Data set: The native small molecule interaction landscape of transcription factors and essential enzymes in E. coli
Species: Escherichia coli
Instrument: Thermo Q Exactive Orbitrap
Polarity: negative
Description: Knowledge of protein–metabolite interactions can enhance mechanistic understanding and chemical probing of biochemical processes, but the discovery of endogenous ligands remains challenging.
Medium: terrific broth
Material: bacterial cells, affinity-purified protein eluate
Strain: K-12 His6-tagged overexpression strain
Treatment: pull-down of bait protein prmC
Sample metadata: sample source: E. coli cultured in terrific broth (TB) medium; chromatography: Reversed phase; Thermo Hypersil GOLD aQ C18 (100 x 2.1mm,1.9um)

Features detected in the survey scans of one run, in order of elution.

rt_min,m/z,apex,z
4.44,158.081,2.9e4,-
4.46,198.113,9.8e4,-
4.46,154.122,2.4e4,-
4.46,171.847,2.1e4,-
4.48,235.072,4.7e4,-
4.48,210.983,2.1e4,-
4.48,194.988,1.9e4,-
4.51,211.170,1.3e4,-
4.51,201.149,1.3e4,-
4.53,327.145,1.7e4,-
4.53,214.942,1.4e4,-
4.55,146.986,6.6e4,-
4.55,223.097,1.5e4,-
4.55,107.016,1.4e4,-
4.55,221.066,1.4e4,-
4.59,255.160,2.0e4,-
4.61,150.063,1.6e4,-
4.63,207.138,7.6e4,-
4.63,226.071,5.4e4,-
4.63,279.087,2.0e4,-
4.63,193.050,1.5e4,-
4.65,228.160,1.2e5,-
4.65,451.254,2.8e4,-
4.65,293.175,1.4e4,-
4.65,341.288,1.4e4,-
4.68,271.155,1.9e4,-
4.68,226.108,1.7e4,-
4.70,165.058,1.3e5,-
4.70,209.117,1.7e4,-
4.70,341.160,1.7e4,-
4.70,148.039,1.4e4,-
4.72,125.899,1.1e5,-
4.72,216.829,2.1e4,-
4.74,173.117,4.1e4,-
4.74,269.077,1.7e4,-
4.74,207.065,1.6e4,-
4.74,137.891,1.5e4,-
4.74,393.213,1.4e4,-
4.76,139.050,1.9e4,-
4.78,193.099,1.2e5,-
4.78,182.008,4.8e4,-
4.78,194.939,4.1e4,-
4.78,207.102,1.6e4,-
4.78,188.100,1.5e4,-
4.78,137.096,1.3e4,-
4.80,149.063,2.4e4,-
4.80,186.981,2.3e4,-
4.82,285.207,2.2e4,-
4.82,167.107,1.5e4,-
4.82,214.942,1.4e4,-
4.85,165.091,1.7e4,-
4.87,118.941,1.6e4,-
4.87,341.288,1.4e4,-
4.89,127.014,1.8e4,-
4.89,281.139,1.8e4,-
4.91,405.212,1.6e4,-
4.93,357.192,1.4e4,-
4.95,201.149,2.0e4,-
4.95,230.945,1.4e4,-
4.97,233.923,1.9e4,-
4.97,241.039,1.8e4,-
4.97,285.098,1.7e4,-
4.97,204.087,1.6e4,-
4.97,317.124,1.4e4,-
4.99,190.980,1.8e4,-
4.99,305.124,1.7e4,-
4.99,211.060,1.4e4,-
4.99,245.139,1.4e4,-
5.02,189.127,1.8e4,-
5.02,109.028,1.7e4,-
5.04,125.899,1.1e5,-
5.04,297.170,1.8e4,-
5.04,393.213,1.6e4,-
5.04,181.013,1.6e4,-
5.04,259.155,1.6e4,-
5.04,195.029,1.4e4,-
5.06,207.050,2.4e4,-
5.06,193.035,1.9e4,-
5.06,137.096,1.7e4,-
5.06,233.066,1.6e4,-
5.08,330.999,2.8e4,-
5.08,271.191,2.6e4,-
5.08,166.992,2.5e4,-
5.08,165.091,2.2e4,-
5.10,176.935,4.2e4,-
5.10,155.030,3.9e4,-
5.10,112.998,3.2e4,-
5.10,389.181,1.4e4,-
5.12,290.893,2.7e4,-
5.12,341.160,2.2e4,-
5.12,158.992,2.0e4,-
5.12,221.066,1.9e4,-
5.12,281.139,1.9e4,-
5.12,359.171,1.9e4,-
5.12,195.138,1.8e4,-
5.12,107.016,1.7e4,-
5.14,315.181,2.4e4,-
5.14,351.860,2.2e4,-
5.14,368.870,2.1e4,-
5.14,343.175,1.9e4,-
